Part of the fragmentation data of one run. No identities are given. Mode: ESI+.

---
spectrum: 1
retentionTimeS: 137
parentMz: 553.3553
MZ: [70.0670, 147.0791, 169.1364, 183.1526, 211.1470, 227.1049, 244.1325, 245.1339, 310.2147, 343.1981]
rel: [3.1, 20.5, 4.7, 12.2, 26.7, 7.1, 100.0, 13.3, 4.4, 3.0]

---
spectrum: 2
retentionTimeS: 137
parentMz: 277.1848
MZ: [70.0668, 86.0977, 130.0528, 147.0794, 169.1353, 183.1523, 197.1296, 211.1490, 227.1043, 244.1310]
rel: [97.7, 36.5, 36.4, 23.2, 86.2, 47.1, 25.9, 100.0, 27.3, 36.2]

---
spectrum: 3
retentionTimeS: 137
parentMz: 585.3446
MZ: [169.1363, 183.1471, 197.1303, 226.1214, 227.1151, 325.1924, 339.2021, 344.1833, 472.2439, 486.2557]
rel: [25.4, 23.0, 33.5, 100.0, 22.2, 25.1, 26.1, 18.2, 31.0, 29.4]

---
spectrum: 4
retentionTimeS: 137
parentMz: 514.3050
MZ: [155.0839, 169.1356, 187.0736, 197.1308, 243.1354, 256.1295, 284.1273, 302.1380, 415.2191, 416.2256]
rel: [64.6, 29.2, 19.7, 34.1, 39.9, 15.4, 76.3, 15.4, 100.0, 20.6]

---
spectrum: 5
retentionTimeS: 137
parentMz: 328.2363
MZ: [70.0673, 86.1016, 171.8658, 172.0415, 183.1503, 208.1018, 215.1410, 216.1417, 217.1420, 229.1556]
rel: [16.4, 10.0, 5.9, 9.2, 8.3, 6.5, 100.0, 19.4, 7.0, 31.4]

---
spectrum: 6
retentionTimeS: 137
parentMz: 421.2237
MZ: [141.1072, 157.1010, 166.0887, 169.1002, 185.0955, 207.1167, 211.1465, 253.1209, 256.1351, 350.1709]
rel: [45.0, 34.4, 52.4, 98.7, 46.0, 53.4, 66.9, 100.0, 39.2, 78.5]

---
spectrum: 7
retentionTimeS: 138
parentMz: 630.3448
MZ: [147.0795, 166.0538, 227.1096, 240.1320, 244.1325, 245.1325, 349.2254, 387.1880, 391.2006, 630.3359]
rel: [11.4, 7.9, 7.1, 7.3, 100.0, 15.6, 7.7, 8.2, 20.0, 10.5]

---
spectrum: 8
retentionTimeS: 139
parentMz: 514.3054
MZ: [155.0852, 169.1351, 187.0715, 197.1287, 229.1531, 243.1365, 256.1302, 284.1273, 415.2164, 416.2168]
rel: [41.6, 31.3, 19.4, 32.0, 21.9, 45.1, 20.9, 84.4, 100.0, 20.7]

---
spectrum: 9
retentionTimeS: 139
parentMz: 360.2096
MZ: [70.0675, 104.0566, 153.1052, 183.1501, 217.1370, 229.1529, 230.1589, 247.1127, 263.1391, 312.1974]
rel: [13.7, 4.2, 3.5, 5.2, 4.7, 100.0, 14.4, 5.4, 3.2, 5.5]

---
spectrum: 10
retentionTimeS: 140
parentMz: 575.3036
MZ: [70.0681, 120.0823, 217.1358, 218.1371, 226.1218, 234.1128, 245.1310, 331.1630, 428.2145, 429.2170]
rel: [9.6, 16.1, 76.9, 11.1, 28.1, 13.8, 71.8, 56.4, 100.0, 19.7]

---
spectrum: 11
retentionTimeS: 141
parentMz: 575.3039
MZ: [120.0823, 198.1248, 217.1351, 226.1217, 234.1090, 245.1324, 314.1351, 331.1637, 428.2123, 429.2155]
rel: [20.7, 10.5, 85.5, 30.5, 15.0, 60.0, 10.0, 50.8, 100.0, 15.0]

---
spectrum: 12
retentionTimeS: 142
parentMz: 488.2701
MZ: [120.0812, 126.0597, 147.0792, 217.1357, 218.1403, 227.1002, 244.1323, 245.1293, 341.1850, 342.1906]
rel: [31.9, 10.3, 36.5, 58.3, 9.4, 10.0, 98.2, 54.6, 100.0, 21.0]

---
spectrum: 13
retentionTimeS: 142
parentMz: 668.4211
MZ: [86.0957, 183.1499, 211.1454, 248.1260, 308.1967, 343.2018, 409.2384, 458.2562, 555.3137, 556.3161]
rel: [15.0, 58.9, 78.8, 35.8, 56.3, 15.6, 19.6, 36.8, 100.0, 40.8]

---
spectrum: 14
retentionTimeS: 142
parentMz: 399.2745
MZ: [141.1020, 143.1218, 155.0797, 171.1142, 181.1541, 183.1502, 213.0874, 215.1455, 229.1543, 230.1580]
rel: [11.5, 19.1, 10.9, 10.6, 11.5, 10.9, 11.8, 10.3, 100.0, 12.4]

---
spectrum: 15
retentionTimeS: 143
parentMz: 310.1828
MZ: [70.0680, 84.0837, 104.0558, 120.0869, 130.0904, 147.1134, 217.1358, 218.1407, 226.1606, 244.1690]
rel: [33.2, 31.4, 37.3, 40.6, 18.9, 27.3, 31.9, 26.6, 22.4, 100.0]

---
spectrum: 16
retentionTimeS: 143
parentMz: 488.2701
MZ: [120.0839, 147.0794, 187.1133, 217.1355, 218.1411, 244.1332, 245.1303, 261.1242, 341.1831, 342.1899]
rel: [38.5, 30.2, 13.2, 100.0, 20.6, 94.9, 33.7, 17.7, 92.2, 15.9]

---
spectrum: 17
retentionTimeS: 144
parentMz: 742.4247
MZ: [155.0843, 169.1367, 284.1265, 355.1953, 369.2166, 383.1923, 397.2132, 468.2831, 496.2761, 643.3317]
rel: [35.0, 25.9, 100.0, 24.6, 23.8, 48.0, 51.0, 23.5, 53.3, 33.4]

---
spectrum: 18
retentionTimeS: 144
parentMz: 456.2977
MZ: [169.1357, 197.1312, 198.1284, 226.1219, 227.1214, 242.1526, 243.1386, 260.1638, 340.1900, 357.2149]
rel: [24.1, 35.8, 21.1, 90.2, 18.7, 48.7, 43.5, 31.2, 25.3, 100.0]

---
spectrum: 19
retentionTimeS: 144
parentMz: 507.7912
MZ: [217.1210, 227.1215, 237.1173, 266.1252, 314.1727, 345.1696, 346.1546, 363.1728, 446.2097, 474.2137]
rel: [100.0, 38.4, 16.4, 22.5, 36.0, 20.0, 16.2, 25.4, 18.7, 28.3]

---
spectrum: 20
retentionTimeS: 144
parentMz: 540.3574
MZ: [86.0973, 183.1513, 184.1547, 211.1461, 308.2008, 312.1943, 330.2025, 421.2845, 427.2575, 428.2594]
rel: [5.7, 54.3, 9.9, 37.5, 17.9, 11.8, 21.0, 7.2, 100.0, 15.8]

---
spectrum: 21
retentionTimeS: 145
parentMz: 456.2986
MZ: [169.1366, 197.1302, 198.1251, 226.1214, 242.1528, 243.1377, 244.1380, 260.1631, 340.1893, 357.2170]
rel: [22.7, 44.3, 37.9, 89.3, 69.0, 44.9, 15.4, 29.7, 26.3, 100.0]

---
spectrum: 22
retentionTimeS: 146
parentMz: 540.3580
MZ: [183.1508, 184.1549, 195.1133, 211.1464, 229.1586, 233.1512, 308.1998, 330.2027, 427.2560, 428.2571]
rel: [59.3, 9.6, 9.6, 56.4, 8.8, 11.0, 17.1, 26.7, 100.0, 14.9]

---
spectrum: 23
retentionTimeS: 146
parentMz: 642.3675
MZ: [115.0894, 183.1483, 211.1443, 212.1069, 226.1188, 258.1118, 355.1639, 455.2111, 472.2388, 473.2414]
rel: [11.6, 13.0, 20.6, 9.9, 100.0, 10.5, 35.1, 12.7, 72.1, 13.7]

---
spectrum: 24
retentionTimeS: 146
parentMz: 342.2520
MZ: [70.0659, 81.0447, 86.0986, 95.0896, 143.1003, 183.1491, 185.0959, 229.1559, 230.1629, 279.1511]
rel: [9.8, 3.3, 13.5, 3.7, 3.5, 5.2, 3.1, 100.0, 17.4, 3.9]

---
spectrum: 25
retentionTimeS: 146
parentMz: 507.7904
MZ: [181.0976, 217.1207, 227.1216, 237.1074, 296.1673, 314.1761, 328.1693, 363.1777, 407.2295, 473.2324]
rel: [18.4, 100.0, 18.7, 23.1, 21.4, 47.1, 26.6, 27.5, 22.8, 23.4]

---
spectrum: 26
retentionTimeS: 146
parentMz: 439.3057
MZ: [70.0677, 183.1513, 184.1532, 211.1458, 229.1562, 252.1491, 284.1572, 326.2094, 327.2218, 430.1857]
rel: [11.6, 31.6, 6.2, 45.7, 100.0, 5.0, 5.3, 76.7, 6.4, 5.1]

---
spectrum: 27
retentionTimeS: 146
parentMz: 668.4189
MZ: [183.1567, 211.1472, 212.1453, 248.1248, 308.1989, 312.1977, 393.2805, 458.2635, 555.3114, 556.3180]
rel: [26.9, 67.9, 12.9, 35.0, 45.1, 20.3, 16.1, 40.2, 100.0, 18.9]

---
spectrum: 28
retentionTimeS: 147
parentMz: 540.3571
MZ: [70.0658, 86.0973, 183.1519, 184.1558, 211.1456, 215.1412, 308.2009, 330.1998, 427.2550, 428.2588]
rel: [5.3, 10.6, 66.2, 7.3, 49.7, 6.6, 18.2, 23.8, 100.0, 24.8]

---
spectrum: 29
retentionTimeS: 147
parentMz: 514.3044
MZ: [159.0801, 183.1518, 187.0743, 229.1562, 230.1599, 258.1386, 300.1551]
rel: [11.5, 4.5, 10.7, 100.0, 9.6, 3.1, 3.9]

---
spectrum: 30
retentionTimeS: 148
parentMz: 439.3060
MZ: [70.0660, 98.0585, 183.1498, 195.1121, 211.1468, 212.1502, 229.1547, 230.1594, 324.2240, 326.2090]
rel: [24.6, 12.1, 68.4, 11.9, 100.0, 12.4, 92.7, 21.7, 10.4, 82.0]

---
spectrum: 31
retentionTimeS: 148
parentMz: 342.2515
MZ: [70.0660, 86.0932, 120.0835, 153.1368, 211.0888, 213.1031, 229.1591, 230.1638, 231.1583, 253.1624]
rel: [11.8, 7.0, 8.9, 6.2, 7.5, 5.7, 100.0, 11.6, 10.0, 5.5]

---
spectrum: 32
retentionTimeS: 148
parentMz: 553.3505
MZ: [167.0792, 183.1513, 184.1095, 211.1480, 212.1034, 229.1579, 309.1538, 325.1917, 326.1762, 440.2474]
rel: [23.4, 40.1, 17.2, 33.7, 53.5, 100.0, 26.4, 36.3, 17.8, 24.5]

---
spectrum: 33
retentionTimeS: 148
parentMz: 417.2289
MZ: [120.0835, 127.0889, 154.0768, 155.0831, 156.0836, 202.1050, 217.1306, 229.1567, 244.1608, 274.1578]
rel: [11.4, 47.2, 5.8, 100.0, 9.4, 5.7, 7.8, 8.0, 5.7, 7.8]

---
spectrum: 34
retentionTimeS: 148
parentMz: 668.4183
MZ: [183.1516, 195.1165, 211.1472, 248.1262, 308.1934, 309.2025, 312.1946, 458.2568, 555.3156, 556.3141]
rel: [23.6, 18.2, 43.8, 53.7, 22.5, 17.0, 16.3, 37.3, 100.0, 42.5]

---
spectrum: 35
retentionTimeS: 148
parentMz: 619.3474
MZ: [120.0905, 147.1148, 155.0912, 201.1068, 211.1444, 226.1529, 244.1666, 245.1364, 334.1914, 376.1720]
rel: [17.0, 13.2, 13.2, 30.0, 11.5, 21.7, 100.0, 16.5, 13.2, 51.9]

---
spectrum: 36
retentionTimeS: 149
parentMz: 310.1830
MZ: [70.0662, 84.0804, 104.0543, 120.0841, 130.0867, 147.1148, 217.1333, 226.1545, 244.1684, 245.1669]
rel: [11.9, 12.5, 18.2, 34.5, 12.6, 53.3, 36.6, 19.4, 100.0, 19.9]

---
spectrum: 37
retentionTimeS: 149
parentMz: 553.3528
MZ: [183.1517, 211.1456, 212.1046, 229.1572, 230.1570, 309.1496, 325.1907, 326.1798, 343.1999, 440.2526]
rel: [14.6, 24.3, 30.7, 100.0, 11.1, 12.2, 18.5, 12.0, 8.1, 21.4]

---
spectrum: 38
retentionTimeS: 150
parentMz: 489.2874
MZ: [116.0749, 136.0779, 183.1513, 211.1475, 233.1295, 261.1282, 263.1427, 279.1356, 374.2086, 376.1877]
rel: [13.8, 30.0, 53.6, 63.6, 100.0, 54.1, 13.5, 31.2, 10.9, 12.3]

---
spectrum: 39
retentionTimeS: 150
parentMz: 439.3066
MZ: [70.0683, 86.0964, 116.0737, 126.0582, 183.1502, 211.1449, 229.1560, 230.1591, 326.2068, 327.2112]
rel: [7.2, 6.8, 6.5, 5.9, 68.9, 68.2, 100.0, 18.7, 66.2, 11.6]

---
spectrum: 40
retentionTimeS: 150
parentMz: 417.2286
MZ: [70.0641, 120.0809, 127.0885, 155.0855, 156.0932, 169.1360, 217.1314, 229.1563, 263.1406, 266.1024]
rel: [6.7, 12.9, 30.0, 100.0, 7.0, 7.3, 10.1, 11.1, 7.8, 6.5]

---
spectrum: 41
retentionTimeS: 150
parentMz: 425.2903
MZ: [86.0997, 116.0700, 169.1367, 183.1507, 184.1523, 197.1279, 211.1453, 212.1578, 215.1404, 310.2168]
rel: [6.2, 7.8, 57.5, 58.2, 14.9, 21.1, 100.0, 8.9, 9.3, 9.5]

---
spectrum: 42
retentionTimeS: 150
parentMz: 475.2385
MZ: [70.0661, 171.0778, 183.1503, 219.0825, 229.0726, 229.1586, 230.1529, 247.0828, 286.1382, 430.7288]
rel: [19.2, 29.1, 10.0, 44.5, 7.9, 100.0, 12.6, 7.2, 7.4, 7.9]

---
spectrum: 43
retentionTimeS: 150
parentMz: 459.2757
MZ: [70.0699, 167.1161, 169.1363, 195.1112, 197.1324, 229.1503, 263.1405, 264.1451, 360.1910, 361.1987]
rel: [6.0, 12.2, 36.2, 8.6, 16.2, 6.8, 100.0, 19.4, 67.9, 9.9]

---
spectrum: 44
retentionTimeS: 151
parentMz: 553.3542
MZ: [183.1511, 184.1110, 211.1482, 212.1062, 229.1581, 230.1589, 309.1494, 325.1905, 343.2005, 440.2520]
rel: [11.3, 8.1, 13.9, 24.5, 100.0, 9.3, 15.3, 20.0, 10.9, 16.4]

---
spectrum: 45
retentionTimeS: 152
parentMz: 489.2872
MZ: [116.0734, 136.0762, 183.1521, 211.1452, 229.1562, 233.1320, 261.1269, 263.1378, 279.1366, 376.1877]
rel: [39.7, 39.2, 78.4, 58.3, 22.0, 100.0, 66.2, 24.2, 48.0, 19.8]

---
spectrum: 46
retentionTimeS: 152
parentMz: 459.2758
MZ: [70.0679, 98.0624, 169.1364, 170.1360, 195.1136, 197.1302, 263.1416, 264.1453, 360.1944, 361.1996]
rel: [11.9, 5.6, 38.2, 4.7, 9.7, 22.5, 100.0, 12.6, 75.0, 16.1]

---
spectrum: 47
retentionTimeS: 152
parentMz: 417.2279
MZ: [70.0675, 120.0822, 127.0870, 155.0829, 187.0978, 208.0719, 264.1308, 265.1158, 289.0136, 334.2272]
rel: [19.6, 18.8, 28.0, 100.0, 12.2, 9.2, 10.7, 8.4, 9.7, 8.6]

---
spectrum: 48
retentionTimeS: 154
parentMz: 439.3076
MZ: [70.0668, 86.0988, 98.0606, 183.1514, 195.1132, 211.1472, 229.1581, 230.1605, 326.2099, 327.2117]
rel: [6.9, 5.4, 5.2, 37.5, 4.0, 22.2, 100.0, 10.4, 77.9, 10.7]

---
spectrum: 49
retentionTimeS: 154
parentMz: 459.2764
MZ: [70.0655, 98.0611, 169.1355, 170.1385, 195.1126, 197.1304, 263.1411, 264.1461, 360.1908, 361.1970]
rel: [7.1, 10.0, 26.6, 5.7, 7.6, 17.7, 100.0, 16.7, 68.9, 13.8]

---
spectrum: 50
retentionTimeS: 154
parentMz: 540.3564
MZ: [86.0988, 183.1519, 184.1538, 211.1463, 212.1490, 308.1973, 312.1920, 330.2036, 427.2539, 428.2612]
rel: [8.0, 72.4, 6.3, 36.1, 8.8, 30.1, 9.4, 33.7, 100.0, 18.3]

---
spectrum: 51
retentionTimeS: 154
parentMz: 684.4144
MZ: [197.1272, 212.0996, 213.0985, 215.1429, 230.1168, 243.1369, 244.1437, 356.2176, 357.2235, 439.2866]
rel: [12.4, 8.6, 10.4, 24.8, 100.0, 61.4, 8.7, 47.5, 16.8, 10.6]

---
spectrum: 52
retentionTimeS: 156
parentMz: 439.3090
MZ: [70.0677, 86.0976, 98.0616, 183.1513, 195.1152, 211.1462, 229.1578, 230.1582, 326.2090, 327.2130]
rel: [6.4, 5.3, 3.6, 25.1, 4.1, 25.4, 100.0, 8.1, 58.6, 12.2]

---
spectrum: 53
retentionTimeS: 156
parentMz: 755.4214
MZ: [86.0961, 184.1124, 212.1044, 213.1066, 229.1561, 230.1579, 316.1524, 343.2032, 440.2491, 441.2517]
rel: [8.1, 11.0, 56.2, 8.5, 100.0, 10.7, 6.7, 6.7, 64.6, 14.1]

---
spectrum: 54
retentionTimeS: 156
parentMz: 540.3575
MZ: [98.0585, 126.0571, 183.1498, 184.1512, 211.1464, 212.1508, 308.1987, 330.2052, 427.2560, 428.2570]
rel: [9.2, 9.1, 70.8, 11.2, 64.5, 17.4, 28.1, 35.3, 100.0, 39.2]

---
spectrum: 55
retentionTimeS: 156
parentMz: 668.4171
MZ: [183.1529, 211.1471, 212.1121, 229.1572, 248.1252, 308.1983, 440.2469, 458.2684, 555.3150, 556.3113]
rel: [34.0, 71.1, 22.3, 88.1, 37.9, 25.8, 28.9, 16.2, 100.0, 16.4]

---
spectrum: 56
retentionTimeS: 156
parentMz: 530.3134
MZ: [120.0835, 127.0891, 155.0838, 217.1345, 229.1577, 230.1608, 286.1760, 302.1568, 383.2224, 434.2406]
rel: [13.6, 31.7, 35.4, 8.3, 100.0, 27.4, 11.4, 8.0, 16.8, 8.5]

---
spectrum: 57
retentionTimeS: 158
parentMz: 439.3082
MZ: [70.0666, 86.0983, 126.0591, 183.1516, 184.1543, 211.1452, 212.1484, 229.1566, 230.1590, 326.2088]
rel: [13.0, 9.2, 5.3, 63.1, 5.6, 50.5, 6.9, 100.0, 11.1, 53.8]

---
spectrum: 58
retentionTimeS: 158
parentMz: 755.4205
MZ: [184.1121, 212.1053, 213.1057, 229.1568, 230.1613, 309.1519, 413.2056, 423.2278, 440.2510, 441.2538]
rel: [10.2, 62.2, 7.3, 100.0, 10.7, 7.5, 7.1, 7.4, 66.6, 10.6]

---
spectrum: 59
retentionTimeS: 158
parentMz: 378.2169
MZ: [70.0652, 120.0833, 157.0612, 167.0858, 195.0798, 203.0673, 212.1050, 229.1569, 263.1367, 300.1320]
rel: [75.0, 22.4, 25.6, 24.4, 23.7, 25.3, 27.9, 100.0, 26.3, 26.9]

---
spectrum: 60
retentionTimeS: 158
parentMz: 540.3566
MZ: [86.1009, 183.1510, 195.1187, 211.1464, 212.1549, 233.1561, 308.1988, 330.2033, 427.2563, 428.2585]
rel: [12.6, 73.5, 12.6, 60.3, 12.0, 12.8, 15.4, 31.2, 100.0, 28.4]

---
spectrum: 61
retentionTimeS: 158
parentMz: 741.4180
MZ: [155.0831, 183.1525, 188.1444, 217.1368, 230.1176, 302.1540, 337.2245, 365.2188, 484.2913, 512.2860]
rel: [53.1, 34.3, 24.8, 24.4, 100.0, 27.1, 61.5, 45.9, 51.4, 88.4]

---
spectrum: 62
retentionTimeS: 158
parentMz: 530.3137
MZ: [120.0820, 127.0912, 155.0826, 217.1358, 229.1556, 230.1576, 245.1280, 284.1450, 286.1816, 383.2343]
rel: [10.4, 21.4, 36.2, 11.8, 100.0, 14.3, 10.3, 8.2, 11.6, 9.0]

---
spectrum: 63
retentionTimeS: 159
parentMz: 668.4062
MZ: [183.1520, 211.1422, 212.1069, 229.1578, 248.1228, 308.1957, 440.2480, 458.2536, 555.3153, 556.3130]
rel: [56.3, 89.7, 58.9, 99.4, 25.8, 33.7, 40.2, 22.3, 100.0, 33.7]

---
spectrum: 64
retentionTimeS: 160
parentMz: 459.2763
MZ: [70.0663, 169.1381, 170.1388, 195.1144, 197.1303, 263.1417, 264.1457, 360.1942, 361.1953, 362.1937]
rel: [12.5, 23.6, 8.8, 6.6, 22.8, 100.0, 12.6, 70.0, 17.7, 5.5]

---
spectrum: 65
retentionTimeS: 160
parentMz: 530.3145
MZ: [120.0843, 127.0885, 155.0815, 183.1502, 217.1322, 229.1561, 230.1569, 284.1421, 286.1802, 383.2318]
rel: [14.1, 35.4, 41.5, 15.0, 25.6, 100.0, 17.7, 12.2, 16.9, 19.5]

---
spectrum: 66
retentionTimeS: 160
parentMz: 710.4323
MZ: [155.0834, 215.1427, 272.1626, 280.1690, 326.1755, 385.2493, 393.2465, 439.2597, 478.2617, 496.2869]
rel: [35.3, 100.0, 51.3, 62.8, 75.7, 43.8, 36.0, 40.9, 36.5, 32.3]

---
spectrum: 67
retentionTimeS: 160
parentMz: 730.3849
MZ: [147.1141, 217.1349, 218.1421, 226.1591, 227.1627, 244.1688, 245.1668, 340.1322, 459.2029, 488.2847]
rel: [6.5, 24.5, 5.4, 10.6, 5.2, 100.0, 15.0, 23.9, 6.1, 15.7]

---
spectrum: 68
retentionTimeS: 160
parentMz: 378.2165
MZ: [80.9473, 120.0829, 127.0835, 146.0717, 159.0989, 215.0805, 229.1569, 231.1682, 257.0950, 290.1847]
rel: [9.4, 24.6, 8.3, 6.9, 8.3, 6.9, 100.0, 7.7, 12.0, 7.5]

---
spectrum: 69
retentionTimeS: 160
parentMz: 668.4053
MZ: [183.1511, 211.1428, 212.1027, 229.1581, 308.2032, 326.2036, 440.2532, 458.2617, 555.3143, 668.4009]
rel: [100.0, 51.2, 79.7, 41.6, 37.1, 24.8, 23.5, 36.5, 81.1, 29.6]

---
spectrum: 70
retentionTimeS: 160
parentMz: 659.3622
MZ: [141.1009, 169.0975, 199.1093, 211.1446, 217.1352, 227.1020, 229.1228, 344.1800, 345.1808, 374.1712]
rel: [15.2, 19.3, 13.4, 18.3, 8.4, 33.9, 8.8, 100.0, 16.1, 8.7]

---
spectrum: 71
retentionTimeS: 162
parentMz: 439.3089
MZ: [70.0670, 86.0978, 116.0724, 183.1523, 184.1548, 211.1471, 212.1490, 229.1576, 324.2323, 326.2087]
rel: [10.2, 11.3, 16.1, 92.2, 9.8, 100.0, 8.5, 20.8, 6.6, 16.5]

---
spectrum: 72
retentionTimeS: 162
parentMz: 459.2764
MZ: [70.0678, 169.1366, 196.1212, 197.1306, 215.1365, 235.0901, 263.1407, 264.1447, 360.1925, 361.1964]
rel: [4.2, 27.3, 4.6, 21.1, 4.2, 4.0, 100.0, 15.0, 67.2, 14.7]

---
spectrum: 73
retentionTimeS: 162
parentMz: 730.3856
MZ: [147.1143, 167.0832, 217.1369, 226.1580, 244.1685, 245.1667, 340.1349, 341.1386, 459.2094, 488.2856]
rel: [8.7, 5.2, 20.6, 18.6, 100.0, 9.2, 17.4, 6.3, 6.6, 12.4]

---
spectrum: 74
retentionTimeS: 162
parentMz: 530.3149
MZ: [70.0658, 120.0831, 127.0892, 155.0817, 217.1358, 229.1568, 230.1592, 245.1304, 286.1805, 383.2329]
rel: [14.5, 11.7, 11.0, 34.3, 16.4, 100.0, 16.6, 10.6, 19.8, 29.0]

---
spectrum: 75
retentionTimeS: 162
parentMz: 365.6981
MZ: [70.0674, 84.0442, 147.1112, 167.0824, 217.1363, 226.1542, 227.1461, 244.1693, 245.1367, 303.2048]
rel: [17.7, 12.6, 16.0, 44.4, 35.8, 18.1, 14.7, 100.0, 31.4, 13.6]

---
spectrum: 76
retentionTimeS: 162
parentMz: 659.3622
MZ: [141.1059, 169.0995, 217.1306, 227.1056, 229.1255, 298.1550, 316.1710, 344.1839, 345.1867, 491.2464]
rel: [11.4, 26.5, 14.1, 54.7, 19.7, 11.3, 12.5, 100.0, 11.9, 15.9]

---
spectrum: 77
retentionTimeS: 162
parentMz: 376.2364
MZ: [70.0677, 75.0215, 101.0795, 183.1501, 185.1828, 227.7887, 229.1552, 230.1673, 261.1656, 263.1453]
rel: [13.4, 10.3, 9.7, 39.8, 9.4, 13.1, 100.0, 11.5, 9.7, 21.3]

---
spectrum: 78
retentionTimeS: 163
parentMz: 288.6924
MZ: [96.0618, 110.0752, 116.0729, 123.1128, 178.1377, 223.1587, 224.1573, 225.1700, 256.1937, 258.7814]
rel: [15.7, 81.2, 41.4, 13.8, 100.0, 70.1, 31.0, 18.8, 15.7, 14.9]

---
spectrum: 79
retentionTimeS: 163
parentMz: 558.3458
MZ: [171.1528, 195.1126, 199.1432, 229.1541, 263.1411, 264.1459, 326.2037, 327.2133, 360.1920, 361.1959]
rel: [4.6, 9.7, 8.2, 5.8, 100.0, 11.7, 7.5, 5.8, 80.8, 16.1]

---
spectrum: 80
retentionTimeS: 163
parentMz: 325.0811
MZ: [114.0362, 120.0512, 146.0280, 147.0841, 172.0440, 180.0494, 190.0356, 206.0538, 222.0058, 263.1264]
rel: [13.9, 17.1, 27.2, 16.5, 42.8, 13.5, 100.0, 8.9, 9.7, 7.8]

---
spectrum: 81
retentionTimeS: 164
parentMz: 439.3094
MZ: [70.0672, 86.0987, 98.0608, 116.0726, 183.1532, 184.1555, 211.1474, 212.1510, 229.1584, 326.2111]
rel: [6.0, 13.0, 3.7, 17.0, 89.4, 10.4, 100.0, 10.1, 33.4, 15.8]

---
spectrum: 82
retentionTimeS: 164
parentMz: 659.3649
MZ: [141.1045, 169.1003, 199.1091, 227.1053, 229.1238, 245.1277, 316.1657, 344.1850, 345.1886, 491.2525]
rel: [8.7, 20.1, 12.5, 32.8, 11.0, 9.0, 10.6, 100.0, 17.7, 9.4]

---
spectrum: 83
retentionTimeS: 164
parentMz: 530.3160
MZ: [127.0904, 155.0831, 217.1352, 229.1588, 230.1609, 245.1270, 284.1495, 286.1782, 337.2253, 383.2340]
rel: [10.3, 26.7, 13.6, 100.0, 5.9, 5.6, 5.6, 16.1, 5.7, 14.7]

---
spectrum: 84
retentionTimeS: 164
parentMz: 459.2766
MZ: [120.0838, 126.0583, 169.1356, 197.1292, 213.0850, 263.1416, 264.1429, 322.1380, 360.1927, 361.1950]
rel: [9.1, 12.4, 61.9, 31.5, 8.2, 100.0, 18.2, 9.8, 74.1, 41.0]

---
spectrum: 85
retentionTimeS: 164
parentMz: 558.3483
MZ: [70.0672, 171.1519, 195.1161, 199.1445, 263.1420, 264.1433, 360.1948, 361.1963, 362.1962]
rel: [4.9, 8.0, 4.9, 3.0, 85.4, 14.2, 100.0, 15.1, 3.0]

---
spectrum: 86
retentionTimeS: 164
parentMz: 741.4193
MZ: [155.0861, 183.1538, 217.1386, 230.1183, 252.1397, 337.2274, 365.2225, 484.2912, 512.2866, 513.2941]
rel: [46.9, 36.6, 28.9, 100.0, 25.3, 38.1, 43.2, 68.7, 99.3, 30.7]

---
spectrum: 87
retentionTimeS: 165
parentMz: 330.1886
MZ: [70.0661, 120.0847, 141.1068, 169.1010, 183.1159, 199.1188, 217.1369, 245.1312, 270.1597, 298.1633]
rel: [42.3, 54.9, 70.6, 100.0, 27.3, 34.6, 49.3, 30.1, 54.2, 71.0]

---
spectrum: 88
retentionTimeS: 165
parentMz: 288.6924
MZ: [70.0661, 110.0745, 116.0746, 144.0783, 178.1331, 179.1379, 206.1273, 223.1612, 251.1532, 286.1923]
rel: [11.1, 100.0, 13.9, 11.1, 69.0, 21.6, 14.2, 53.4, 19.9, 9.4]

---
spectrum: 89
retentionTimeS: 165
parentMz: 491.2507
MZ: [104.0548, 181.0985, 201.1075, 217.1373, 229.1081, 245.1316, 246.1320, 263.1403, 328.1595, 376.1726]
rel: [27.3, 23.2, 61.0, 70.2, 63.8, 81.6, 34.2, 43.4, 33.9, 100.0]

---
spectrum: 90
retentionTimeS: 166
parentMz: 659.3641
MZ: [120.0821, 141.1046, 169.0999, 199.1100, 227.1057, 229.1207, 316.1671, 344.1853, 345.1879, 491.2481]
rel: [9.2, 16.1, 27.4, 19.5, 31.4, 14.1, 9.6, 100.0, 18.9, 11.0]

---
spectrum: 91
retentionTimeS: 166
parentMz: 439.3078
MZ: [70.0680, 86.0994, 116.0754, 183.1521, 184.1579, 211.1475, 212.1490, 229.1565, 230.1591, 326.2100]
rel: [9.3, 11.8, 8.1, 100.0, 9.4, 88.6, 9.6, 44.8, 6.8, 42.5]

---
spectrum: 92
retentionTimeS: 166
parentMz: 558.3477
MZ: [70.0666, 126.0555, 171.1517, 195.1173, 199.1496, 229.1569, 263.1422, 264.1465, 360.1943, 361.1975]
rel: [6.2, 4.7, 6.8, 4.9, 7.9, 3.8, 84.4, 13.6, 100.0, 12.5]

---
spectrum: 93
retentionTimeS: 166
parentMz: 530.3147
MZ: [70.0659, 120.0826, 127.0869, 155.0841, 217.1382, 229.1563, 230.1595, 286.1779, 302.1518, 383.2283]
rel: [10.1, 8.3, 12.3, 23.0, 8.0, 100.0, 14.4, 13.5, 6.4, 14.8]

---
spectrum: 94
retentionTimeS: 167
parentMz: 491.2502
MZ: [116.0731, 120.0819, 181.1029, 201.1097, 217.1358, 229.1099, 245.1314, 263.1421, 360.1988, 376.1697]
rel: [17.2, 20.6, 18.1, 48.0, 68.3, 21.5, 100.0, 32.6, 27.4, 63.1]

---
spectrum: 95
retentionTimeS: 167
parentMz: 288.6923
MZ: [70.0661, 93.0499, 110.0729, 116.0737, 178.1309, 206.1338, 223.1595, 224.1672, 251.1530, 287.1852]
rel: [18.4, 19.2, 100.0, 22.6, 82.2, 17.0, 81.9, 22.3, 18.7, 23.7]

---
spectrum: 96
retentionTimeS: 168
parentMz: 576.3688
MZ: [110.0721, 178.1349, 183.1546, 211.1475, 223.1556, 229.1526, 251.1511, 326.2139, 360.1964, 461.2908]
rel: [15.5, 21.3, 41.9, 31.5, 95.1, 25.1, 100.0, 26.8, 12.5, 12.1]

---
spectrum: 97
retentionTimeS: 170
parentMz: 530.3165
MZ: [120.0859, 127.0899, 155.0845, 217.1378, 229.1578, 230.1618, 245.1330, 286.1800, 302.1531, 383.2278]
rel: [5.2, 12.9, 28.5, 8.2, 100.0, 10.2, 8.4, 9.0, 5.3, 10.6]

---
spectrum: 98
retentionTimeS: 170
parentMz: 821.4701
MZ: [155.0844, 169.1364, 215.1418, 272.1647, 338.1363, 385.2429, 409.2118, 437.2029, 438.2079, 550.2906]
rel: [19.1, 67.1, 85.5, 47.4, 30.7, 29.7, 39.3, 100.0, 20.9, 26.4]

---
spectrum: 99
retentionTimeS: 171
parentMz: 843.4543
MZ: [215.1457, 229.1495, 360.6807, 382.1633, 407.2267, 437.2050, 504.2839, 603.3503, 744.3608, 745.3770]
rel: [27.9, 48.1, 29.8, 25.3, 32.9, 31.7, 96.9, 100.0, 94.3, 35.5]

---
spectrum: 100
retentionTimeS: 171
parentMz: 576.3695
MZ: [110.0743, 178.1385, 183.1523, 211.1454, 223.1562, 224.1572, 229.1626, 251.1522, 326.2083, 461.2833]
rel: [45.9, 47.7, 91.7, 99.4, 100.0, 16.5, 16.5, 83.2, 43.7, 17.4]

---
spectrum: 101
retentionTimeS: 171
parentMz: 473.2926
MZ: [120.0853, 183.1501, 217.1358, 218.1339, 229.1555, 230.1653, 231.1720, 245.1307, 284.1234, 298.1394]
rel: [18.4, 22.7, 42.5, 12.5, 100.0, 13.4, 9.3, 13.9, 14.3, 9.8]

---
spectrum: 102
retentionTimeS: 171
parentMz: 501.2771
MZ: [136.0778, 155.0819, 183.1519, 213.0893, 217.1348, 230.1162, 233.1231, 240.1716, 261.1271, 365.2199]
rel: [18.3, 41.4, 32.0, 23.1, 29.2, 100.0, 20.6, 19.3, 26.1, 18.0]

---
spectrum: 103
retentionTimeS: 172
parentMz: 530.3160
MZ: [120.0820, 127.0900, 155.0844, 183.1512, 217.1379, 229.1581, 230.1614, 284.1395, 302.1490]
rel: [4.0, 17.9, 34.3, 3.6, 3.7, 100.0, 8.2, 5.1, 3.0]

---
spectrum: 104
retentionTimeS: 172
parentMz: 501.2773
MZ: [183.1504, 213.0890, 217.1336, 229.1006, 230.1150, 233.1304, 245.1313, 252.1329, 261.1269, 337.2251]
rel: [19.8, 28.4, 25.5, 26.0, 100.0, 16.8, 17.9, 18.7, 28.9, 29.4]

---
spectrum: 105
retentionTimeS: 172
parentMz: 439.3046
MZ: [71.0672, 183.1479, 198.0900, 211.1438, 229.1561, 230.1599, 245.1381, 308.1938, 326.2096, 437.2350]
rel: [7.3, 19.3, 9.9, 8.5, 86.5, 17.7, 9.4, 6.9, 100.0, 7.1]

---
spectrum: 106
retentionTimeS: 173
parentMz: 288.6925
MZ: [70.0767, 93.0436, 95.0621, 110.0741, 116.0737, 178.1367, 208.1453, 223.1600, 234.1264, 251.1572]
rel: [7.5, 13.6, 7.8, 100.0, 19.3, 64.1, 6.9, 36.5, 8.0, 10.5]

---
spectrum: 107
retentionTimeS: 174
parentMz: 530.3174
MZ: [127.0898, 155.0844, 183.1513, 229.1590, 230.1605, 284.1414, 302.1541]
rel: [18.8, 29.5, 3.4, 100.0, 12.8, 6.2, 5.1]

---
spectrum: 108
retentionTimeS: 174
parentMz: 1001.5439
MZ: [183.1510, 229.1559, 230.1169, 233.1312, 252.1423, 261.1249, 337.2284, 338.2248, 365.2189, 594.3259]
rel: [30.2, 28.8, 58.3, 27.5, 30.2, 34.6, 100.0, 32.6, 87.4, 54.4]

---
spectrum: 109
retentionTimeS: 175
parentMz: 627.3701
MZ: [155.0822, 217.1329, 229.1584, 230.1581, 245.1408, 286.1805, 337.2216, 365.2278, 383.2289, 384.2296]
rel: [28.3, 19.3, 100.0, 12.8, 17.7, 33.0, 16.3, 15.5, 66.2, 25.9]

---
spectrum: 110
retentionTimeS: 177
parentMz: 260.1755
MZ: [129.0740, 130.0171, 147.0639, 172.0906, 175.0631, 186.0888, 188.0819, 189.0798, 221.0944, 242.1362]
rel: [16.4, 25.1, 23.5, 18.0, 100.0, 25.7, 18.6, 21.9, 18.0, 15.8]

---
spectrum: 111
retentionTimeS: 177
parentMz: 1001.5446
MZ: [155.0814, 183.1441, 230.1122, 252.1348, 261.1134, 337.2234, 338.2293, 365.2191, 408.1875, 594.3245]
rel: [23.5, 22.6, 52.7, 25.3, 22.6, 53.4, 18.9, 100.0, 16.2, 39.3]

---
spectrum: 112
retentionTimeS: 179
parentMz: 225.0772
MZ: [152.0506, 153.0436, 170.0682, 179.0623, 180.0644, 196.0930, 197.0748, 207.0581, 208.0630]
rel: [17.0, 7.0, 4.0, 100.0, 18.6, 3.3, 9.5, 43.6, 9.3]

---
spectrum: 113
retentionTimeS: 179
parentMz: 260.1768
MZ: [118.0594, 124.0265, 130.0680, 146.0583, 158.0585, 162.0545, 175.0658, 187.1042, 188.0742, 258.1454]
rel: [18.4, 19.0, 30.0, 25.8, 39.9, 28.8, 100.0, 20.2, 44.2, 36.8]

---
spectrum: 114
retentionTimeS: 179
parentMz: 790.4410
MZ: [155.0806, 229.1559, 233.1305, 261.1240, 286.1773, 287.1840, 383.2285, 384.2339, 408.1864, 530.3049]
rel: [15.9, 100.0, 11.7, 17.8, 37.3, 14.1, 84.7, 16.4, 11.7, 18.2]

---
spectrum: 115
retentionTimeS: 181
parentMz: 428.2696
MZ: [70.0664, 169.1366, 171.1191, 197.1292, 199.1116, 263.1403, 296.1945, 298.1779, 369.2484, 397.2458]
rel: [22.1, 35.1, 49.2, 61.6, 70.4, 62.1, 31.6, 100.0, 24.6, 55.6]

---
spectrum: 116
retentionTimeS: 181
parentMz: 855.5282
MZ: [197.1319, 263.1405, 280.1709, 298.1766, 360.1917, 361.1946, 397.2432, 398.2437, 496.3126, 497.3149]
rel: [7.5, 17.9, 6.2, 17.9, 100.0, 24.5, 33.5, 6.6, 34.5, 8.9]

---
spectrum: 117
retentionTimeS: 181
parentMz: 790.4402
MZ: [155.0828, 217.1339, 229.1556, 233.1307, 261.1234, 286.1772, 383.2304, 384.2294, 530.2988, 627.3538]
rel: [25.0, 14.9, 69.3, 43.1, 24.7, 46.9, 100.0, 29.1, 18.9, 13.2]

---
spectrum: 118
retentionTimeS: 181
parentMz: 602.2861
MZ: [70.0683, 104.0550, 116.0703, 120.0834, 167.0824, 182.0989, 217.1346, 245.1331, 340.1372, 360.2000]
rel: [9.5, 11.0, 11.7, 15.5, 24.0, 10.2, 100.0, 54.0, 45.8, 21.3]

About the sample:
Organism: Pseudomonas aeruginosa
Acquired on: microTOF LC
Study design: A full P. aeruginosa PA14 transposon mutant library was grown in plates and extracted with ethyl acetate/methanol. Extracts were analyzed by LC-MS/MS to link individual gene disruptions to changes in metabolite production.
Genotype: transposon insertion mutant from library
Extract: ethyl acetate/methanol
Strain: PA14
Study: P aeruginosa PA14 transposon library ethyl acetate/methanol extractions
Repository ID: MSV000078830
